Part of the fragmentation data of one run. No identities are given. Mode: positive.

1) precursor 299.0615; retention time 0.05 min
strong (>30%): 91.0578 221.7502 268.9975 285.0289 299.0621
medium (5-30%): 66.0606 73.0470 93.9889 175.0210 252.2119

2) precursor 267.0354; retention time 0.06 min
strong (>30%): 73.0474 91.0580 229.0008
medium (5-30%): 227.0208 247.0103 252.9825 265.0202 267.0324

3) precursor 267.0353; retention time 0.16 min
strong (>30%): 73.0475 91.0579 218.7931 229.0011
medium (5-30%): 227.0225 252.9836 265.0207 267.0329

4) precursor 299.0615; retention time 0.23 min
strong (>30%): 221.7594 268.9953 285.0281 299.0611
medium (5-30%): 73.0473 91.0579 130.0630

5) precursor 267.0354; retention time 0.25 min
strong (>30%): 73.0473 91.0579
medium (5-30%): 59.8926 72.9068 197.1977 223.1065 229.0011 252.9839 265.0196 267.0330

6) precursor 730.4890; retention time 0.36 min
strong (>30%): 74.0970 183.1622
medium (5-30%): 147.1852 185.1597 216.9923 217.0188
weak (<5%): 303.3245

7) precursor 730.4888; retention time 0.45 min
strong (>30%): 74.0970 183.1624 217.2461
medium (5-30%): 147.1855 185.1594 217.2202 292.2281 303.3379
weak (<5%): 232.2181 496.2552

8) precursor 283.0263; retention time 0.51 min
strong (>30%): 218.9836
medium (5-30%): 190.9885 200.9729 219.9846 232.0151 259.9648 260.0103
weak (<5%): 186.0609 187.0633 191.9887

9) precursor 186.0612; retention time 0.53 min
strong (>30%): 158.0662 162.9937 176.0767 186.0611
medium (5-30%): 140.0557 165.9922 168.0503
weak (<5%): 137.9973

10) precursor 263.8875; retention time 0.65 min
strong (>30%): 64.0165
medium (5-30%): 80.9483 82.9453 218.1211 218.1476
weak (<5%): 258.8806

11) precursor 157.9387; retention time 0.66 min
strong (>30%): 64.0165
medium (5-30%): 84.9603
weak (<5%): 58.0658

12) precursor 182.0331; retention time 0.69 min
strong (>30%): 117.9907 136.0011
medium (5-30%): 58.9541 99.9803 159.0170
weak (<5%): 141.0066

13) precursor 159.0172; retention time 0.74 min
strong (>30%): 117.9907 136.0011
medium (5-30%): 58.9540 99.9803 154.0115 159.0170

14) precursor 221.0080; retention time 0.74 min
strong (>30%): 100.0248 179.9812 197.9918
medium (5-30%): 73.0474 80.9485 82.0144 91.0580 118.0352 136.0457 216.0018
weak (<5%): 64.0165 82.9454

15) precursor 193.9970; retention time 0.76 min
strong (>30%): 82.0144 100.0248 118.0351 179.9810
medium (5-30%): 74.0970 91.0244 96.9957 113.9638 131.9742 188.9916
weak (<5%): 170.9805

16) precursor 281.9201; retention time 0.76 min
strong (>30%): 64.0164
medium (5-30%): 80.9482 201.9295
weak (<5%): 276.8996

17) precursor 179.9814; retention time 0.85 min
strong (>30%): 100.0247 118.0351 179.9811
medium (5-30%): 82.0143 174.9755

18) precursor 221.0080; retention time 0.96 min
strong (>30%): 100.0248 179.9808 197.9916
medium (5-30%): 73.0473 82.0142 91.0583 118.0349 162.0912 175.0868 179.0811 193.0966 203.0811 203.1177
weak (<5%): 203.0451

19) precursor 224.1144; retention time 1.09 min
strong (>30%): 209.0907 224.1110
medium (5-30%): 128.0196 155.9748 156.9828 177.9563 178.0862 200.9234 200.9723 206.0802 218.9337
weak (<5%): 110.0966 218.9837 219.7425

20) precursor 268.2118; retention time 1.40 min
strong (>30%): 74.0971
medium (5-30%): 57.0706

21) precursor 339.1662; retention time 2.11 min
strong (>30%): 226.0823 339.1639
medium (5-30%): 137.0709 153.0659 154.0977 164.0821 197.0556 209.0556 249.1714 267.1811 277.1661 293.1584 295.1760 321.1072 321.1535
weak (<5%): 74.0969 135.0553 182.0928 236.0670 250.1549 275.0964 293.1105

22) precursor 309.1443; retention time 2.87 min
strong (>30%): 161.0955 175.0751 217.0843 263.1389 291.1311 291.1700 309.1428
medium (5-30%): 145.1010 147.0804 157.1010 159.0802 173.0955 175.1117 189.0902 203.0694 203.1059 217.8775 245.0805 246.1117 263.0929 264.1221 292.1170

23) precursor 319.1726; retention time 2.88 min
strong (>30%): 319.1693
medium (5-30%): 69.0340 74.0970 143.0855 145.1011 157.1011 159.0802 159.1169 171.0805 173.0958 185.0958 187.0750 189.0911 199.0752 199.1117 201.0912 213.0908 227.0703 227.1067 255.1016 273.1138 301.1136

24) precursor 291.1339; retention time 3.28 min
strong (>30%): 245.1289 273.1235 291.1327
medium (5-30%): 124.0758 133.1014 143.0851 145.1009 157.1014 162.0914 173.0959 175.1125 199.0753 199.1122 200.1080 202.1226 203.1070 217.1227 227.1069 228.1022 246.1120 248.1281 274.1074

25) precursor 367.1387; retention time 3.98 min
strong (>30%): 119.0856 145.1013 157.1012 159.0803 159.1170 171.1170 173.0962 187.1113 201.0904 211.1115 215.1066 217.1563 229.1218 231.1019 243.1016 257.1169 261.1124 275.1289 285.1118 303.1233 321.1345 349.1290

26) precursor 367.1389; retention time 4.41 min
strong (>30%): 74.0970 367.1432
medium (5-30%): 109.0650 116.0530 145.1011 157.1006 159.0806 159.1166 171.1165 173.0965 187.1116 201.0905 215.1065 229.1215 243.1013 257.1167 261.1117 275.1273 285.1118 303.1222 321.1339 349.1241

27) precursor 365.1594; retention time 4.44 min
strong (>30%): 301.1433 365.1557
medium (5-30%): 74.0969 157.1010 159.1167 171.1168 173.0962 187.1124 199.1112 201.0914 213.0911 213.1273 215.1068 227.1065 231.1009 241.1217 255.1370 259.1002 273.1119 283.1320 301.1061 347.1533

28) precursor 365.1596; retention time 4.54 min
strong (>30%): 74.0970 116.0529 119.0857 157.1009 171.1161 173.0964 185.0962 187.1116 199.1117 213.0909 213.1273 227.1070 229.1222 241.1214 255.1375 259.1321 273.1172 273.1445 301.1425 319.1171 319.1547 347.1520

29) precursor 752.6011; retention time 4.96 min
strong (>30%): 100.1124 209.1648 210.1489 679.5112
medium (5-30%): 182.1539 226.1923 326.2794 336.2271 435.3329 661.5004
weak (<5%): 128.0704 139.0862 228.1584 452.3578

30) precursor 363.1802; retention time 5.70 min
strong (>30%): 107.0858 119.0857 133.1014 157.1012 159.1169 169.1008 171.1167 173.0961 185.1328 187.1116 197.1324 199.1117 211.1120 215.1063 217.1224 229.1226 239.1438 257.1167 257.1529 271.1327 299.1639 345.1325

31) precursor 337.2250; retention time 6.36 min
strong (>30%): 74.0970
medium (5-30%): 57.0705 204.1149 232.1097 264.1362

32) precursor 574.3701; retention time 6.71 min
strong (>30%): 74.0970
medium (5-30%): 57.0707 59.0498 193.0605
weak (<5%): 117.0913

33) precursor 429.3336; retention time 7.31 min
strong (>30%): 74.0970
medium (5-30%): 57.0706 217.7987

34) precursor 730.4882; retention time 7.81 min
strong (>30%): 74.0970 183.1621
medium (5-30%): 147.1853 185.1593 217.9681 217.9943 303.3184

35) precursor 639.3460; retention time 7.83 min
strong (>30%): 371.2412 639.3466
medium (5-30%): 74.0972 145.0739 233.0534 255.1572 313.1983 420.2958 537.3159
weak (<5%): 57.0708 331.2093 465.2322

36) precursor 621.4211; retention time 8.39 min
strong (>30%): 74.0970 183.1624 621.4180
medium (5-30%): 147.1857 185.1589

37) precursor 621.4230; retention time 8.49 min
strong (>30%): 74.0970 183.1626
medium (5-30%): 147.1853 185.1589 621.4180

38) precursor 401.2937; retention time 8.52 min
strong (>30%): 74.0969
medium (5-30%): 183.1628
weak (<5%): 57.0706

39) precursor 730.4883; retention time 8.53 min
strong (>30%): 74.0970 183.1622
medium (5-30%): 147.1856 185.1596 292.2292
weak (<5%): 225.0869

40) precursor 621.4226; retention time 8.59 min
strong (>30%): 74.0970 183.1621
medium (5-30%): 147.1850 185.1591

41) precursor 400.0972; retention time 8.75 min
strong (>30%): 74.0970
medium (5-30%): 57.0705

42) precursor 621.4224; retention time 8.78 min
strong (>30%): 74.0970 183.1623
medium (5-30%): 147.1853 185.1590

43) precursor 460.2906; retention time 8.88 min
strong (>30%): 74.0970
medium (5-30%): 57.0705
weak (<5%): 303.3232

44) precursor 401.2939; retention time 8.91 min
strong (>30%): 74.0970
medium (5-30%): 183.1617 218.0064
weak (<5%): 303.3318

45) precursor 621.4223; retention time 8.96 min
strong (>30%): 74.0970 183.1622
medium (5-30%): 147.1854 185.1592 217.8046

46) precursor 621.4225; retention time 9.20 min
strong (>30%): 74.0971 183.1621
medium (5-30%): 147.1858 185.1593 217.8697

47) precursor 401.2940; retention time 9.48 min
strong (>30%): 74.0970
medium (5-30%): 183.1620 343.1316
weak (<5%): 57.0705

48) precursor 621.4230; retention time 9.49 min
strong (>30%): 74.0970 183.1624
medium (5-30%): 147.1854 185.1593

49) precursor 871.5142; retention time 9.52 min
strong (>30%): 871.5150
medium (5-30%): 145.0739 233.0528 303.3309 313.1971 329.1908 371.2399 429.2806 479.2753 487.3229 537.3140 545.3647 603.4070 653.4016 769.4799 832.9216
weak (<5%): 142.9503 161.9974 789.4332

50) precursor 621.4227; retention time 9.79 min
strong (>30%): 74.0970 183.1624
medium (5-30%): 147.1855 185.1583
weak (<5%): 57.0706 303.3365

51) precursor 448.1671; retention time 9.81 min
strong (>30%): 74.0970
medium (5-30%): 57.0706 218.8074 242.8320 303.3283

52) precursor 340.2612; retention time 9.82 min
strong (>30%): 74.0970 98.9845
medium (5-30%): 57.0706
weak (<5%): 155.0460

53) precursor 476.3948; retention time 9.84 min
strong (>30%): 74.0970 217.9711
medium (5-30%): 57.0707 303.3354 438.3168
weak (<5%): 55.0548 80.9566

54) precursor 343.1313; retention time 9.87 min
strong (>30%): 343.1313
medium (5-30%): 95.0858
weak (<5%): 57.0558 57.0704 68.0683 69.0705 74.0971 81.0231 81.0701 83.0859 93.0699 103.9008 135.1166 157.1011 161.0302 175.1119 285.3307 308.0100

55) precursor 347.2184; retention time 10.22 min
strong (>30%): 57.0706 116.0531 172.1154
medium (5-30%): 59.9910 235.0085 253.0193 265.1589
weak (<5%): 303.3118 303.3441

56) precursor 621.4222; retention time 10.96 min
strong (>30%): 74.0970 183.1622
medium (5-30%): 147.1856 185.1591

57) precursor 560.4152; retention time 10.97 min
strong (>30%): 74.0970
medium (5-30%): 57.0706 303.3336

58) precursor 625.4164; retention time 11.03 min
strong (>30%): 74.0970 185.1592
medium (5-30%): 147.1860 183.1621 217.0014 217.0272
weak (<5%): 75.1002 303.3164

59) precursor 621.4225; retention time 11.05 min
strong (>30%): 74.0970 183.1622
medium (5-30%): 147.1855 185.1593

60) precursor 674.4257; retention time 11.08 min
strong (>30%): 74.0970 183.1624
medium (5-30%): 57.0706 59.0498 147.1856 185.1593 303.3377 393.2711 457.3752 674.4182
weak (<5%): 74.9476

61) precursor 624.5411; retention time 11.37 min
strong (>30%): 74.0970
medium (5-30%): 57.0706
weak (<5%): 303.3315

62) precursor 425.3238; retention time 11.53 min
strong (>30%): 425.3235
medium (5-30%): 218.8425 357.1461
weak (<5%): 74.0968 79.0131 122.0408 123.8593 303.3156

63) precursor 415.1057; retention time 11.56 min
strong (>30%): 80.9484 357.1471
medium (5-30%): 74.0968 82.9454 119.9529 344.9773 398.3581 404.4641

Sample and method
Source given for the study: environmental samples
Mass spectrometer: Q Exactive
Material: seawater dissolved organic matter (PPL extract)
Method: LC-MS/MS positive mode, Q Exactive
Setting: shipboard incubation experiment
Dataset: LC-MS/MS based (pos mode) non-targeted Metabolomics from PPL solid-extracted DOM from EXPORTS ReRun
